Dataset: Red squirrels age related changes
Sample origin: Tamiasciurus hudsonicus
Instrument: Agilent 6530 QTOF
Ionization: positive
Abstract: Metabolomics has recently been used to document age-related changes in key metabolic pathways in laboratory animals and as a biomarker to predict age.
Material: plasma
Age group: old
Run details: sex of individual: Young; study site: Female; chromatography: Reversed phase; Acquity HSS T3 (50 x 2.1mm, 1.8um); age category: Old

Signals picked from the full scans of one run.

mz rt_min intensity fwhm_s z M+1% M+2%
315.230 23.02 9.3e4 3 1 21 -
166.101 23.02 3.8e4 3 2 19 -
625.444 23.05 5.6e4 4 1 42 13
409.237 23.05 2.3e4 3 1 25 40
358.308 23.07 5.3e4 3 1 23 -
365.200 23.07 4.4e4 3 - - -
336.326 23.07 2.7e4 3 1 29 -
347.227 23.08 3.5e4 3 1 22 -
810.528 23.08 2.9e4 4 1 45 -
788.544 23.08 2.8e4 5 1 50 -
365.246 23.13 1.1e5 3 1 23 -
343.263 23.13 3.7e4 3 1 26 -
360.290 23.13 2.3e4 2 1 28 -
413.267 23.13 2.4e5 3 1 26 4
391.285 23.13 4.8e4 3 1 26 -
803.544 23.13 2.7e4 2 1 55 -
783.576 23.14 1.0e5 3 1 51 15
473.243 23.15 1.8e4 3 1 36 49
763.608 23.16 5.6e5 3 1 48 13
371.317 23.16 3.3e5 3 1 23 4
416.374 23.16 3.2e4 3 1 29 5
259.191 23.16 2.2e4 3 1 16 -
393.299 23.17 1.5e6 4 1 25 4
319.264 23.17 2.4e5 3 1 22 -
179.109 23.17 3.1e4 3 2 24 -
287.237 23.17 1.9e4 3 1 22 -
341.246 23.18 7.0e4 3 1 22 -
167.108 23.20 5.8e4 3 2 24 -
295.263 23.21 1.7e5 3 1 20 2
314.237 23.21 3.2e4 3 2 43 -
263.237 23.21 2.8e4 3 1 18 -
369.352 23.21 2.6e4 8 1 31 -
317.245 23.21 2.0e4 3 1 21 -
187.622 23.21 2.0e4 3 2 27 -
312.326 23.23 1.8e4 3 1 25 -
334.309 23.23 1.7e4 3 - - -
607.497 23.23 1.7e4 3 1 45 -
423.254 23.24 8.4e4 4 1 24 41
323.226 23.24 4.5e4 4 1 21 5
364.253 23.24 3.2e4 4 1 26 -
